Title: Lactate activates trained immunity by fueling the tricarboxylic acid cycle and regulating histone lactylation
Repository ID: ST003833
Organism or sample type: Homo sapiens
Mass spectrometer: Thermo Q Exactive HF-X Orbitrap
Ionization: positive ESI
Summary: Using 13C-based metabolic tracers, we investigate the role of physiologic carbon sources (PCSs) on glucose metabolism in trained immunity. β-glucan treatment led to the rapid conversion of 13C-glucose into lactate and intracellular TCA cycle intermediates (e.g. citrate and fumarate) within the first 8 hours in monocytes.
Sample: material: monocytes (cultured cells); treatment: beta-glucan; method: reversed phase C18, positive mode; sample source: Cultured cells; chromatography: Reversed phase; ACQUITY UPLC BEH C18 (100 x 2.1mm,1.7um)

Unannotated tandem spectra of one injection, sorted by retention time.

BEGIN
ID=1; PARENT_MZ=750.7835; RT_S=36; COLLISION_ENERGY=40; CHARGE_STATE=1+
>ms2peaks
- 106.951, 158
- 122.924, 1000
- 174.938, 83
- 190.912, 146
- 242.925, 272
- 258.899, 659
- 274.873, 221
- 326.886, 126
- 378.900, 90
- 394.874, 231
END

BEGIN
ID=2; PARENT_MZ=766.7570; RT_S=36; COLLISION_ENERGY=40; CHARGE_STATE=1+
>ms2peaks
- 106.951, 71
- 122.925, 1000
- 190.912, 146
- 242.925, 119
- 258.899, 503
- 274.873, 359
- 326.886, 76
- 342.860, 89
- 394.874, 143
- 410.848, 106
END

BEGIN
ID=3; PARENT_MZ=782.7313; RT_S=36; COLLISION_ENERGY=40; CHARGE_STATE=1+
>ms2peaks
- 122.924, 1000
- 190.912, 154
- 206.886, 93
- 207.051, 49
- 258.899, 287
- 274.873, 391
- 290.847, 40
- 342.860, 70
- 394.873, 61
- 410.847, 96
END

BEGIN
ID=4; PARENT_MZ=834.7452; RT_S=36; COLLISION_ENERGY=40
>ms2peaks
- 122.924, 1000
- 190.912, 152
- 206.886, 66
- 242.925, 101
- 258.899, 396
- 274.873, 273
- 326.886, 78
- 342.860, 70
- 394.874, 206
- 410.847, 122
END

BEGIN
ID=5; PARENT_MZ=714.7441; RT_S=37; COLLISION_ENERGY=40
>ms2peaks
- 122.924, 1000
- 190.912, 149
- 206.886, 107
- 207.051, 53
- 258.899, 288
- 274.873, 492
- 290.847, 59
- 342.860, 63
- 394.874, 31
- 410.848, 53
END

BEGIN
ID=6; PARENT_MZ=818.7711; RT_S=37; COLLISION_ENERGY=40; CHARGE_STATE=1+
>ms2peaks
- 106.951, 172
- 122.924, 1000
- 124.923, 125
- 190.912, 143
- 242.925, 211
- 258.899, 446
- 274.873, 170
- 326.886, 104
- 378.899, 124
- 394.873, 215
END

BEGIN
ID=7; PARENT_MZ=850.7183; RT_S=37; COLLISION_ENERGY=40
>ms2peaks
- 122.925, 1000
- 190.912, 161
- 206.886, 99
- 242.926, 55
- 258.899, 296
- 274.873, 342
- 342.860, 84
- 394.874, 124
- 410.848, 184
- 478.835, 69
END

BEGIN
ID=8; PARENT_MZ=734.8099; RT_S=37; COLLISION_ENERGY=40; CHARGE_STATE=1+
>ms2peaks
- 122.925, 431
- 185.960, 522
- 201.934, 1000
- 203.931, 256
- 216.014, 306
- 242.925, 199
- 258.899, 274
- 303.744, 201
- 362.959, 356
- 378.934, 263
END

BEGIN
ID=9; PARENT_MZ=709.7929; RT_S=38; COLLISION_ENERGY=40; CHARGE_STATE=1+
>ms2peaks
- 169.986, 265
- 185.960, 771
- 187.957, 166
- 201.934, 1000
- 207.014, 158
- 231.938, 272
- 332.956, 284
- 334.951, 202
- 378.934, 196
- 394.908, 144
END

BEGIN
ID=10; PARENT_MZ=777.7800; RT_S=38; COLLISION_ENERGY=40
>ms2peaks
- 148.004, 1000
- 150.000, 336
- 185.960, 216
- 201.934, 307
- 348.930, 126
- 364.904, 135
- 398.033, 193
- 400.028, 380
- 402.025, 120
- 525.043, 143
END

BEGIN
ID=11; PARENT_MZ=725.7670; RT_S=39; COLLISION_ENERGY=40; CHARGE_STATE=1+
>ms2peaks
- 148.004, 176
- 163.978, 747
- 169.986, 226
- 185.960, 725
- 201.934, 1000
- 203.931, 344
- 303.748, 130
- 332.956, 157
- 348.930, 812
- 350.927, 768
END

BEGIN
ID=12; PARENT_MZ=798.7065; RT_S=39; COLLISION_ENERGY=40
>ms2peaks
- 148.004, 122
- 163.978, 447
- 169.986, 1000
- 171.982, 253
- 185.960, 223
- 201.934, 136
- 303.755, 118
- 420.014, 211
- 421.016, 118
- 422.010, 370
END

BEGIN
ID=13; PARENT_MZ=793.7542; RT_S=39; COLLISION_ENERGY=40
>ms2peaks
- 148.004, 1000
- 163.978, 546
- 165.975, 183
- 169.986, 130
- 185.960, 134
- 273.018, 154
- 296.020, 92
- 398.032, 453
- 416.003, 128
- 523.049, 116
END

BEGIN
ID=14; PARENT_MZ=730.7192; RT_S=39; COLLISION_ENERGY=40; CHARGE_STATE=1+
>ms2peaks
- 104.071, 164
- 126.022, 368
- 148.004, 398
- 163.978, 967
- 169.986, 1000
- 185.960, 449
- 251.036, 199
- 295.000, 193
- 296.020, 293
- 303.748, 278
END

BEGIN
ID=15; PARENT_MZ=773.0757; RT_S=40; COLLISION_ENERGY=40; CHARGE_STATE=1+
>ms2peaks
- 148.004, 1000
- 273.018, 127
- 398.032, 464
- 523.047, 204
END

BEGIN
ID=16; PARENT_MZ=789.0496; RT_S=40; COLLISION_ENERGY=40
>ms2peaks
- 148.004, 75
- 163.978, 1000
- 169.986, 32
- 288.992, 188
- 303.754, 36
- 398.032, 32
- 414.007, 456
- 539.021, 94
END

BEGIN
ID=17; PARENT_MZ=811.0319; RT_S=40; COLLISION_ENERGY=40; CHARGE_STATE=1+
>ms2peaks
- 185.960, 1000
- 310.974, 183
- 435.988, 626
- 561.003, 37
END

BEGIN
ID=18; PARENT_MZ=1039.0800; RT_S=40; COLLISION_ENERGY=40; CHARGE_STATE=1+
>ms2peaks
- 132.077, 47
- 163.978, 1000
- 169.986, 34
- 185.960, 74
- 201.933, 73
- 288.992, 92
- 303.749, 54
- 414.007, 65
- 539.022, 710
- 664.037, 68
END

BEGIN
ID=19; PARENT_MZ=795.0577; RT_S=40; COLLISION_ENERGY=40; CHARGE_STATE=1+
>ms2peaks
- 148.004, 98
- 169.986, 1000
- 170.033, 189
- 185.960, 69
- 201.933, 98
- 295.000, 151
- 295.046, 72
- 348.929, 113
- 420.014, 690
- 545.029, 76
END

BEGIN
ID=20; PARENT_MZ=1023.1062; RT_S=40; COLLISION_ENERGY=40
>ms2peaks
- 90.055, 129
- 126.022, 147
- 132.077, 627
- 148.004, 1000
- 185.960, 194
- 201.934, 410
- 273.019, 362
- 303.754, 258
- 398.032, 163
- 523.047, 718
END

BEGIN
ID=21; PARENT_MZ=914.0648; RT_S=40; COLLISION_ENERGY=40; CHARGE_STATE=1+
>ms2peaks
- 90.055, 108
- 132.077, 741
- 154.059, 291
- 163.978, 1000
- 185.960, 125
- 201.934, 264
- 303.742, 125
- 303.760, 225
- 414.006, 460
- 539.023, 561
END

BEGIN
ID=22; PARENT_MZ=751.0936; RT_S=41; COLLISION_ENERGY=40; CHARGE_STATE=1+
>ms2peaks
- 60.896, 112
- 126.022, 1000
- 132.077, 107
- 201.934, 223
- 251.036, 446
- 253.226, 107
- 303.755, 392
- 375.986, 237
- 376.050, 303
- 398.659, 107
END

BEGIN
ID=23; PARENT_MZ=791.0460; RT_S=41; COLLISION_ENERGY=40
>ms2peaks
- 132.077, 436
- 136.048, 484
- 154.059, 1000
- 163.978, 286
- 185.959, 275
- 201.933, 196
- 285.128, 426
- 303.748, 285
- 318.002, 163
- 410.142, 475
END

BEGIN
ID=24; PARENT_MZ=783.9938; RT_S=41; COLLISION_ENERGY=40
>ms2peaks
- 132.077, 209
- 154.058, 70
- 185.960, 1000
- 199.033, 64
- 201.934, 78
- 303.746, 199
- 310.974, 149
- 408.992, 95
- 435.988, 632
- 574.064, 68
END

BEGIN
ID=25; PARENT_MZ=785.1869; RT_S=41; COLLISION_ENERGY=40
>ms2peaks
- 132.077, 495
- 136.048, 423
- 154.059, 1000
- 185.960, 305
- 201.934, 96
- 285.128, 436
- 303.760, 209
- 404.087, 96
- 410.141, 569
- 464.025, 87
END

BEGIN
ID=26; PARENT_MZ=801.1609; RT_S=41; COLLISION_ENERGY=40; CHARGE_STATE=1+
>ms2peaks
- 132.077, 627
- 136.048, 107
- 154.059, 258
- 170.033, 1000
- 185.959, 104
- 201.933, 102
- 295.047, 317
- 303.761, 118
- 426.069, 137
- 426.114, 288
END

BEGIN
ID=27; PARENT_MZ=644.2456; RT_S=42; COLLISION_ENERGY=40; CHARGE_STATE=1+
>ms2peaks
- 90.055, 82
- 132.077, 1000
- 137.046, 361
- 163.978, 92
- 169.985, 71
- 170.033, 70
- 185.960, 74
- 263.146, 404
- 303.750, 202
- 387.010, 264
END

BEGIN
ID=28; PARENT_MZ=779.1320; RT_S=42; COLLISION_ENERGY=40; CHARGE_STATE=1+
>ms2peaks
- 132.077, 628
- 136.048, 383
- 154.059, 1000
- 185.960, 245
- 276.052, 222
- 279.073, 253
- 303.745, 202
- 332.956, 200
- 404.086, 512
- 529.111, 160
END

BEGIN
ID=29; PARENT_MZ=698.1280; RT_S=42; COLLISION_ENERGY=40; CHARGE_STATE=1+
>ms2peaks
- 97.028, 87
- 132.077, 108
- 137.046, 1000
- 138.049, 217
- 185.960, 160
- 298.755, 73
- 303.743, 103
- 303.764, 116
- 317.029, 143
- 671.170, 70
END

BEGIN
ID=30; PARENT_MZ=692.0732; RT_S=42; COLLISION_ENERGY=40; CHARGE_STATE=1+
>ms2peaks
- 68.000, 203
- 132.077, 424
- 137.046, 234
- 169.986, 233
- 170.033, 638
- 185.960, 1000
- 303.742, 536
- 303.764, 347
- 314.007, 810
- 317.030, 982
END

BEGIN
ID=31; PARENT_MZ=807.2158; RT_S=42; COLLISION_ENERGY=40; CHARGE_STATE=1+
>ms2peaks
- 132.077, 797
- 163.978, 542
- 170.033, 593
- 184.073, 346
- 185.960, 789
- 201.934, 547
- 216.223, 372
- 248.265, 431
- 303.762, 1000
- 772.278, 387
END

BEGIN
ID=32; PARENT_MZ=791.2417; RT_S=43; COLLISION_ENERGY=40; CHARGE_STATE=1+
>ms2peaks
- 148.004, 288
- 163.978, 1000
- 165.975, 199
- 185.960, 408
- 273.018, 185
- 292.024, 310
- 303.757, 493
- 310.975, 171
- 318.003, 174
- 414.007, 279
END

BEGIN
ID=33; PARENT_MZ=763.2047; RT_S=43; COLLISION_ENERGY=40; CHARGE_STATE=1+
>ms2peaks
- 132.077, 1000
- 169.986, 400
- 303.741, 583
- 303.761, 679
- 344.734, 368
- 387.009, 658
- 441.996, 436
- 535.601, 441
- 573.811, 372
- 599.955, 379
END

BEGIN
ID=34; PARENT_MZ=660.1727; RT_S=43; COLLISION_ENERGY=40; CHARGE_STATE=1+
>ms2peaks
- 71.896, 258
- 137.046, 564
- 148.004, 265
- 185.960, 509
- 251.224, 316
- 285.023, 254
- 303.753, 1000
- 310.973, 317
- 433.417, 264
- 444.747, 285
END

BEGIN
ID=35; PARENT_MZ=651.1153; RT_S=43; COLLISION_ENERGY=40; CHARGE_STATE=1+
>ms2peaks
- 254.069, 102
- 258.040, 166
- 276.051, 1000
- 303.758, 139
- 303.948, 166
- 378.018, 106
- 401.064, 167
- 428.961, 175
- 522.073, 454
- 651.114, 885
END

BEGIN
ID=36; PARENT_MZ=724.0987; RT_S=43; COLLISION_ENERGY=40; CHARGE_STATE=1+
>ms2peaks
- 97.028, 63
- 137.046, 1000
- 201.934, 53
- 303.746, 73
- 348.930, 54
- 349.031, 40
- 349.054, 515
- 474.066, 44
END

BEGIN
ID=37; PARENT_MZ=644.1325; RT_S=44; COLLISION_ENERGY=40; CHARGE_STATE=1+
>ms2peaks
- 137.046, 1000
- 269.088, 367
- 303.747, 49
- 303.765, 35
- 387.010, 38
END

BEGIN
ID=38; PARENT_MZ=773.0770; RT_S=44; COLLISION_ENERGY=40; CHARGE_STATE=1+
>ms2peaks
- 59.022, 34
- 148.004, 1000
- 273.018, 103
- 303.749, 119
- 326.811, 39
- 353.165, 34
- 398.033, 554
- 523.046, 181
- 618.806, 36
- 722.965, 37
END

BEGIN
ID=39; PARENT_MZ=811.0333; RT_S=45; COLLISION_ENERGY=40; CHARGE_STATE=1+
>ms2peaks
- 137.032, 94
- 137.046, 89
- 158.856, 106
- 169.986, 119
- 185.960, 1000
- 296.080, 91
- 303.760, 247
- 435.988, 473
- 634.712, 96
- 737.258, 114
END

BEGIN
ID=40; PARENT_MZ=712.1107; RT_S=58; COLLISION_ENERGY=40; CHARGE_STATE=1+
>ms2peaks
- 137.046, 57
- 152.057, 1000
- 153.041, 36
- 303.743, 35
- 303.763, 39
- 364.065, 254
END

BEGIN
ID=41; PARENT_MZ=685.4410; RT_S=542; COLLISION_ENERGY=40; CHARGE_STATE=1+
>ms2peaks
- 184.073, 121
- 185.021, 33
- 186.019, 33
- 303.750, 122
- 347.195, 38
- 365.179, 47
- 365.206, 1000
- 521.521, 33
- 636.034, 33
- 649.402, 38
END

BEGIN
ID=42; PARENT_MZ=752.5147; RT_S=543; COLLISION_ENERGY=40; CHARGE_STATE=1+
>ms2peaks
- 57.070, 426
- 86.096, 448
- 89.060, 854
- 133.086, 562
- 177.112, 437
- 184.073, 1000
- 277.216, 420
- 303.759, 941
- 310.160, 416
- 387.832, 360
END

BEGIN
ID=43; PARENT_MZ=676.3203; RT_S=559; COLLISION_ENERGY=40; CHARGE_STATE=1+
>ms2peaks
- 86.096, 247
- 125.000, 128
- 184.073, 1000
- 274.045, 67
- 277.085, 40
- 303.747, 184
- 342.205, 49
- 487.221, 82
- 505.233, 348
- 676.319, 100
END

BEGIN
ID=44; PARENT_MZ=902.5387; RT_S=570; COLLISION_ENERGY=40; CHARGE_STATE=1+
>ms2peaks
- 71.073, 39
- 86.096, 240
- 98.984, 30
- 104.107, 48
- 125.000, 153
- 184.073, 1000
- 866.514, 30
- 884.528, 59
- 902.538, 109
END

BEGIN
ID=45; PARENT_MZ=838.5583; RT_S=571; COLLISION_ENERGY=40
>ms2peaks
- 60.081, 30
- 86.096, 220
- 125.000, 170
- 184.073, 1000
END

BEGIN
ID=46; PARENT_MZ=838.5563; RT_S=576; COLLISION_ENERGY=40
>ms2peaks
- 60.081, 34
- 86.096, 243
- 98.984, 35
- 125.000, 197
- 184.073, 1000
END

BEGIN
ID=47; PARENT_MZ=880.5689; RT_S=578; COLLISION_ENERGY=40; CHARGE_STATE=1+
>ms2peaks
- 86.096, 249
- 98.984, 30
- 104.107, 31
- 125.000, 193
- 184.073, 1000
END

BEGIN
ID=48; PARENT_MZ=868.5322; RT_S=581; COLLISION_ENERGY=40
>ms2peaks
- 86.096, 219
- 104.107, 43
- 125.000, 178
- 184.073, 1000
- 850.521, 39
- 868.533, 95
END

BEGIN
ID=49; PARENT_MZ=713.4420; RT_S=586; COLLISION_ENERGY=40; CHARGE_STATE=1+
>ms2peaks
- 72.937, 41
- 90.948, 34
- 108.958, 30
- 138.984, 33
- 165.000, 82
- 184.073, 137
- 184.990, 30
- 382.169, 62
- 383.166, 1000
END

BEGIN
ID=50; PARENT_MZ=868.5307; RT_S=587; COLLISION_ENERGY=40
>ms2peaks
- 71.073, 33
- 86.096, 252
- 104.107, 45
- 125.000, 191
- 184.073, 1000
- 850.521, 39
- 868.532, 106
END

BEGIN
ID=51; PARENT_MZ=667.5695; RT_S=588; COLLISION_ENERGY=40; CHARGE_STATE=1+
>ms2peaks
- 99.063, 58
- 174.990, 77
- 184.073, 182
- 185.011, 40
- 189.006, 122
- 303.753, 48
- 335.168, 51
- 336.169, 86
- 337.167, 525
- 337.292, 1000
END

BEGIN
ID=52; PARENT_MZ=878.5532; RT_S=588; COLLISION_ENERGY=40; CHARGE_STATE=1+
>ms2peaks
- 71.073, 34
- 86.096, 273
- 125.000, 177
- 184.073, 1000
- 695.487, 55
- 819.477, 115
- 860.541, 47
- 878.552, 81
END

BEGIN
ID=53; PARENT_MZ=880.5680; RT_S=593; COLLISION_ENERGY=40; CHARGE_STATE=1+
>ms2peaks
- 86.096, 225
- 104.107, 44
- 125.000, 168
- 184.073, 1000
- 185.077, 33
- 303.762, 43
- 862.552, 45
- 880.558, 53
END

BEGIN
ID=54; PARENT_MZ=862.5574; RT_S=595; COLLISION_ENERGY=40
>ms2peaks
- 60.081, 45
- 86.096, 250
- 104.107, 39
- 125.000, 191
- 184.073, 1000
END

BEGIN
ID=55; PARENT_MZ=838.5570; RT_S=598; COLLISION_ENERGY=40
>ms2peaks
- 60.081, 31
- 86.096, 230
- 98.984, 32
- 125.000, 189
- 184.073, 1000
END

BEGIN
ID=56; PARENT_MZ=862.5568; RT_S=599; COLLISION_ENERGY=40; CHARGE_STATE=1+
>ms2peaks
- 60.081, 36
- 86.096, 264
- 125.000, 207
- 184.073, 1000
END

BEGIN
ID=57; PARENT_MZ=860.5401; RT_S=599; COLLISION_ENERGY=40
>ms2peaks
- 71.073, 83
- 86.096, 509
- 125.000, 251
- 146.982, 173
- 184.073, 1000
- 677.472, 172
- 677.545, 122
- 801.464, 186
- 801.540, 100
- 860.535, 99
END

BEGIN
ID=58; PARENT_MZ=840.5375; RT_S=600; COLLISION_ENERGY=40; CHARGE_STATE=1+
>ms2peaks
- 60.081, 42
- 86.096, 238
- 125.000, 182
- 184.073, 1000
- 185.077, 84
- 655.566, 39
END

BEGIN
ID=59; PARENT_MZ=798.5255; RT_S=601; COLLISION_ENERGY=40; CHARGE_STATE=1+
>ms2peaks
- 86.096, 215
- 125.000, 149
- 184.073, 1000
END

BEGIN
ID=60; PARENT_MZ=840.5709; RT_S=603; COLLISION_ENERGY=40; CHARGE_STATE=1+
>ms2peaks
- 60.081, 40
- 71.073, 32
- 86.096, 271
- 98.984, 42
- 104.107, 30
- 125.000, 201
- 184.073, 1000
- 185.077, 68
- 655.565, 48
END

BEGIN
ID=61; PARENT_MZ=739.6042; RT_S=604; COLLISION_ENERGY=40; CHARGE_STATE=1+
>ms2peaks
- 303.752, 48
- 381.297, 1000
END

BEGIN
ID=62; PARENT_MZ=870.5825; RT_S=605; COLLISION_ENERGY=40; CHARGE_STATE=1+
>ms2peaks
- 86.096, 223
- 125.000, 177
- 184.073, 1000
- 870.584, 41
END

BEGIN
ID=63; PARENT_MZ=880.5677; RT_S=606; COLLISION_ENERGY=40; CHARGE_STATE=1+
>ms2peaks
- 71.073, 31
- 86.096, 287
- 104.107, 38
- 125.000, 229
- 184.073, 1000
- 821.492, 57
- 862.557, 31
- 880.568, 100
END

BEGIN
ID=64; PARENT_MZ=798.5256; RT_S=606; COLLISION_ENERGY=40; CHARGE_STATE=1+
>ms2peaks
- 60.081, 39
- 71.073, 35
- 86.096, 260
- 98.984, 38
- 125.000, 199
- 184.073, 1000
END

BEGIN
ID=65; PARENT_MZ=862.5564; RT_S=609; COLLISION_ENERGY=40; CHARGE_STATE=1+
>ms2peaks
- 86.096, 173
- 125.000, 127
- 184.073, 1000
- 803.477, 48
- 862.550, 43
END

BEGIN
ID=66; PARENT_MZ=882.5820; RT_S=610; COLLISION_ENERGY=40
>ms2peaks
- 71.073, 45
- 86.096, 377
- 98.984, 40
- 104.107, 33
- 125.000, 256
- 184.073, 1000
- 699.517, 54
- 823.512, 77
- 864.571, 59
- 882.583, 110
END

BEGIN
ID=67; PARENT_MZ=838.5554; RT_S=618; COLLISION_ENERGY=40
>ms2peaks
- 86.096, 232
- 125.000, 146
- 146.982, 50
- 184.073, 1000
- 653.541, 71
- 655.553, 41
- 779.473, 44
- 779.547, 46
- 838.549, 56
END

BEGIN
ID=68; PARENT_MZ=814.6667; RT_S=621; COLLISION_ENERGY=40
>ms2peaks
- 60.081, 33
- 86.096, 194
- 125.000, 150
- 184.073, 1000
- 197.081, 121
END

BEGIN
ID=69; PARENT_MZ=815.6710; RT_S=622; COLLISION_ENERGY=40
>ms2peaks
- 60.081, 40
- 81.070, 46
- 86.096, 195
- 95.086, 31
- 125.000, 177
- 154.062, 30
- 184.073, 1000
- 185.077, 119
- 197.081, 251
- 198.084, 56
END

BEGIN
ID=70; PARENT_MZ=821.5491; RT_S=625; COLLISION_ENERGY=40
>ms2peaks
- 60.081, 43
- 86.096, 343
- 87.100, 39
- 125.000, 185
- 146.982, 56
- 184.073, 1000
- 185.077, 122
- 638.483, 138
- 762.474, 178
- 821.548, 112
END

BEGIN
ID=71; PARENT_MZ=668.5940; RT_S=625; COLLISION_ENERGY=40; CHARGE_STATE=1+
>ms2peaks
- 109.101, 13
- 184.073, 21
- 238.173, 14
- 303.757, 37
- 339.289, 13
- 341.730, 13
- 351.253, 11
- 449.054, 12
- 644.396, 13
- 668.593, 1000
END

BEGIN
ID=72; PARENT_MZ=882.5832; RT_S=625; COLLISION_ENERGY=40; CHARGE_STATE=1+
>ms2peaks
- 86.096, 277
- 104.107, 37
- 125.000, 216
- 184.073, 1000
- 864.576, 31
- 882.586, 81
END

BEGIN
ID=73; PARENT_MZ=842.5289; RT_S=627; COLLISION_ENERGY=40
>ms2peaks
- 60.081, 38
- 71.073, 61
- 86.096, 417
- 104.107, 38
- 125.000, 210
- 146.982, 47
- 184.073, 1000
- 659.464, 385
- 783.454, 320
- 842.521, 78
END

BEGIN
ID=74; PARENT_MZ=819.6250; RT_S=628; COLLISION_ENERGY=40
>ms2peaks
- 60.081, 30
- 86.096, 223
- 125.000, 165
- 146.982, 31
- 184.073, 877
- 185.077, 65
- 303.758, 34
- 636.468, 96
- 760.458, 113
- 819.625, 1000
END

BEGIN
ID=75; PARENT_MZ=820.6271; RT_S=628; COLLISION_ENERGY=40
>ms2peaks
- 60.081, 33
- 86.096, 258
- 98.984, 30
- 125.000, 163
- 184.073, 1000
- 637.479, 52
- 761.471, 60
- 820.627, 74
END

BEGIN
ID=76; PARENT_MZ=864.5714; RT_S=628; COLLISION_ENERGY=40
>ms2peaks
- 60.081, 38
- 71.073, 39
- 86.096, 312
- 98.984, 34
- 104.107, 40
- 125.000, 201
- 184.073, 1000
- 681.505, 91
- 805.496, 142
- 864.571, 135
END

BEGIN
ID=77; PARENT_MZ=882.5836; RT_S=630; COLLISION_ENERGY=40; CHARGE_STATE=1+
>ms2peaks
- 86.096, 159
- 125.000, 134
- 184.073, 1000
- 882.585, 131
END

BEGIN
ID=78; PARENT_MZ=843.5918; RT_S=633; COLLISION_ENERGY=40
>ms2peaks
- 60.081, 31
- 86.096, 247
- 87.100, 33
- 125.000, 188
- 184.073, 1000
- 185.077, 118
- 843.594, 34
END

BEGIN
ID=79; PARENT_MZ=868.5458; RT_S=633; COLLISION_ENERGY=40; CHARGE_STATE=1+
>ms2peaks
- 86.096, 275
- 98.984, 31
- 125.000, 171
- 146.982, 36
- 184.073, 1000
- 185.077, 75
- 685.479, 145
- 809.470, 194
END

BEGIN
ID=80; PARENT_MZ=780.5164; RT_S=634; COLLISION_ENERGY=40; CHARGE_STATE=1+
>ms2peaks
- 60.081, 32
- 67.054, 33
- 86.096, 226
- 91.054, 41
- 125.000, 169
- 184.073, 1000
- 361.273, 95
- 420.322, 39
END

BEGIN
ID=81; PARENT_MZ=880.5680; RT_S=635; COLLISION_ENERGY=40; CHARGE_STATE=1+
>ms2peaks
- 86.096, 243
- 124.938, 33
- 125.000, 174
- 184.073, 1000
- 303.759, 39
- 465.235, 35
- 509.204, 55
- 793.474, 129
- 821.485, 41
- 880.579, 113
END

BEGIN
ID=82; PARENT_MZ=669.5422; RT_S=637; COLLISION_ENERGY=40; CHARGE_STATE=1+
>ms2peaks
- 86.097, 14
- 102.019, 13
- 105.079, 14
- 117.124, 14
- 160.937, 14
- 171.960, 15
- 184.073, 14
- 210.021, 15
- 303.760, 46
- 669.542, 1000
END

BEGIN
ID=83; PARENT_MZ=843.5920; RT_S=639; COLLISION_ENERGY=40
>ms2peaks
- 60.081, 34
- 86.096, 252
- 125.000, 190
- 184.073, 1000
- 185.077, 129
- 303.750, 38
- 784.455, 38
- 843.604, 41
END

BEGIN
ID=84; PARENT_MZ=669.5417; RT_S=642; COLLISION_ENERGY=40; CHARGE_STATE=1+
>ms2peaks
- 50.917, 25
- 184.074, 56
- 303.741, 45
- 303.762, 94
- 378.144, 26
- 566.164, 26
- 606.365, 28
- 669.542, 1000
END

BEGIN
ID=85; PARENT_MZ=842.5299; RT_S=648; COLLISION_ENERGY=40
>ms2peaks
- 60.081, 41
- 71.073, 55
- 86.096, 377
- 98.984, 37
- 125.000, 241
- 184.073, 1000
- 659.463, 151
- 783.455, 436
END

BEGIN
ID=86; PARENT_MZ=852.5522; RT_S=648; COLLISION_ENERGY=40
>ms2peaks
- 60.081, 38
- 86.096, 257
- 98.984, 31
- 125.000, 212
- 184.073, 1000
- 185.077, 42
- 834.596, 33
END

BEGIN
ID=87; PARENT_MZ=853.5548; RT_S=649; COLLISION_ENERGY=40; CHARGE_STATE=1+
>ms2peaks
- 60.081, 46
- 71.073, 37
- 86.096, 265
- 87.100, 42
- 98.984, 41
- 125.000, 237
- 184.073, 1000
- 185.077, 117
END

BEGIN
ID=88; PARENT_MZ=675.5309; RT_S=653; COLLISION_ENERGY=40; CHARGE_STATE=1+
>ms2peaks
- 86.096, 267
- 86.117, 46
- 125.000, 166
- 184.073, 639
- 303.745, 71
- 338.343, 53
- 488.813, 50
- 549.309, 46
- 649.220, 51
- 675.531, 1000
END

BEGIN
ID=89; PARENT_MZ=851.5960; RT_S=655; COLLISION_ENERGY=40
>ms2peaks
- 60.081, 32
- 71.073, 37
- 86.096, 263
- 125.000, 195
- 146.982, 48
- 184.073, 1000
- 185.077, 118
- 668.472, 135
- 792.462, 85
- 833.586, 61
END

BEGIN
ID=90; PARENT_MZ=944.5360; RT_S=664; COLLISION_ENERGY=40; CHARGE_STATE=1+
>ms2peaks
- 86.096, 415
- 146.982, 259
- 184.074, 181
- 303.750, 551
- 358.279, 157
- 693.482, 609
- 732.633, 168
- 813.289, 156
- 817.473, 760
- 876.550, 1000
END

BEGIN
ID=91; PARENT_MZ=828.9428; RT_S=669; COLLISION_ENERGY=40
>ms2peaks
- 86.096, 311
- 125.000, 159
- 172.952, 89
- 184.073, 1000
- 273.790, 83
- 296.342, 78
- 303.753, 338
- 334.977, 91
- 473.198, 79
- 645.477, 103
END

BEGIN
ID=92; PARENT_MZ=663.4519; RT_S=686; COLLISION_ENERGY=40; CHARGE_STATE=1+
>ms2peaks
- 57.070, 310
- 251.046, 151
- 303.753, 224
- 327.077, 1000
- 383.140, 620
- 439.202, 513
- 495.265, 463
- 551.328, 594
- 607.390, 634
- 663.450, 179
END

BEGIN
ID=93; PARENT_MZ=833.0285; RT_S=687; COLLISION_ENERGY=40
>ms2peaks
- 60.081, 33
- 71.073, 31
- 86.096, 218
- 98.984, 31
- 125.000, 176
- 184.073, 1000
- 185.077, 33
- 550.329, 37
END

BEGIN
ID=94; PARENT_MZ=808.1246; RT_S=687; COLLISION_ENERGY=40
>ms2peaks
- 86.096, 136
- 125.000, 133
- 184.073, 1000
- 185.077, 140
END

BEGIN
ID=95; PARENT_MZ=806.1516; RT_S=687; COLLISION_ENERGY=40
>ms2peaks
- 60.081, 30
- 86.096, 180
- 125.000, 135
- 184.073, 1000
END

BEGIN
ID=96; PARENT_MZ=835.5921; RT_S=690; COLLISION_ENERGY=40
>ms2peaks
- 60.081, 43
- 71.073, 41
- 86.096, 324
- 87.100, 70
- 125.000, 233
- 184.073, 1000
- 185.077, 292
- 186.078, 180
- 478.328, 43
- 835.594, 47
END

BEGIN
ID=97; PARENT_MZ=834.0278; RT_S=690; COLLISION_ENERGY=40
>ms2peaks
- 60.081, 43
- 86.096, 262
- 87.100, 33
- 98.984, 30
- 125.000, 205
- 184.073, 1000
- 185.077, 123
END

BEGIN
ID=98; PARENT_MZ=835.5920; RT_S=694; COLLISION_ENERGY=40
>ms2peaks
- 71.073, 52
- 86.096, 231
- 125.000, 166
- 184.073, 1000
- 185.077, 307
- 186.078, 144
- 303.747, 58
- 526.328, 60
- 550.327, 49
- 835.592, 53
END

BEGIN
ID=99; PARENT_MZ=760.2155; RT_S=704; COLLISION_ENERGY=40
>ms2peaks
- 60.081, 35
- 86.096, 207
- 125.000, 152
- 184.073, 1000
- 185.077, 150
END

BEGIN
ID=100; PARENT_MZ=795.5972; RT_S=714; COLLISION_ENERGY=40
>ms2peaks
- 60.081, 37
- 71.073, 31
- 86.096, 237
- 87.100, 69
- 98.984, 31
- 125.000, 199
- 184.073, 1000
- 185.077, 292
- 186.078, 232
- 795.603, 39
END

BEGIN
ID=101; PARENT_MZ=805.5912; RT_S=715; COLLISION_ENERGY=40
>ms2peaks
- 60.081, 34
- 86.096, 231
- 125.000, 172
- 184.073, 1000
- 185.077, 111
- 805.595, 35
END

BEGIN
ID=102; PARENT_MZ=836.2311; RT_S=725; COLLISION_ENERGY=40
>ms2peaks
- 60.081, 41
- 86.096, 193
- 125.000, 157
- 184.073, 1000
- 185.077, 137
END

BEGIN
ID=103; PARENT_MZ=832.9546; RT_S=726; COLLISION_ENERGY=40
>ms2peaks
- 86.096, 930
- 125.000, 203
- 146.982, 583
- 184.074, 1000
- 303.761, 534
- 367.194, 279
- 368.198, 164
- 649.511, 392
- 773.504, 462
- 774.506, 232
END

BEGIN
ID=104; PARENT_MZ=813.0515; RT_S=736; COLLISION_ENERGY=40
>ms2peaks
- 60.081, 46
- 71.073, 34
- 86.096, 259
- 87.100, 56
- 98.984, 41
- 125.000, 245
- 184.073, 1000
- 185.077, 245
- 186.078, 97
END

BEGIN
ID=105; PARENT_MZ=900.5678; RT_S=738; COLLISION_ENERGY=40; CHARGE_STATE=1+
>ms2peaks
- 79.054, 36
- 86.096, 231
- 91.054, 50
- 146.982, 192
- 184.073, 41
- 303.754, 133
- 643.901, 30
- 649.516, 260
- 773.507, 421
- 832.581, 1000
END

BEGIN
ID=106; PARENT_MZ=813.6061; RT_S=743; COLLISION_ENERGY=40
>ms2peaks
- 71.073, 48
- 86.096, 369
- 125.000, 239
- 184.073, 1000
- 185.077, 239
- 186.078, 123
- 303.757, 50
- 502.329, 73
- 506.360, 42
- 813.610, 49
END

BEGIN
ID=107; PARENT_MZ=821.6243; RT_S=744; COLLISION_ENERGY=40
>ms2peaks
- 60.081, 44
- 86.096, 286
- 87.100, 56
- 98.984, 61
- 125.000, 271
- 184.073, 1000
- 185.077, 244
- 186.077, 57
- 303.761, 76
- 821.617, 48
END

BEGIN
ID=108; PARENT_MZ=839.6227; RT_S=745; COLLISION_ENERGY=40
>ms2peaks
- 71.073, 62
- 86.096, 304
- 87.100, 60
- 125.000, 236
- 184.073, 1000
- 185.077, 313
- 186.078, 172
- 303.758, 53
- 502.329, 55
- 839.625, 60
END

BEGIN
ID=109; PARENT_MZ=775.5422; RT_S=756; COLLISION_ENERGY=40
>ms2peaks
- 60.081, 34
- 86.096, 194
- 125.000, 158
- 184.073, 1000
- 185.077, 128
END

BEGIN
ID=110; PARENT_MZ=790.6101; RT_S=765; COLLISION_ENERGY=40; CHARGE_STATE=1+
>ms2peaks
- 86.096, 182
- 104.107, 34
- 125.000, 152
- 184.073, 1000
END

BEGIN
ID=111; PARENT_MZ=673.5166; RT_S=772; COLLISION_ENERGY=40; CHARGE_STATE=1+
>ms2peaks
- 86.096, 156
- 88.863, 141
- 91.054, 138
- 184.074, 283
- 303.746, 450
- 333.151, 141
- 361.182, 144
- 476.044, 131
- 639.058, 155
- 673.514, 1000
END

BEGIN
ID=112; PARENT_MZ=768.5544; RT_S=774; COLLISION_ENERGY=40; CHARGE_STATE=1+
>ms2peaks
- 95.086, 337
- 184.073, 327
- 203.933, 336
- 303.749, 1000
- 373.097, 305
- 377.695, 376
- 399.036, 326
- 627.532, 814
- 655.115, 312
- 723.517, 318
END
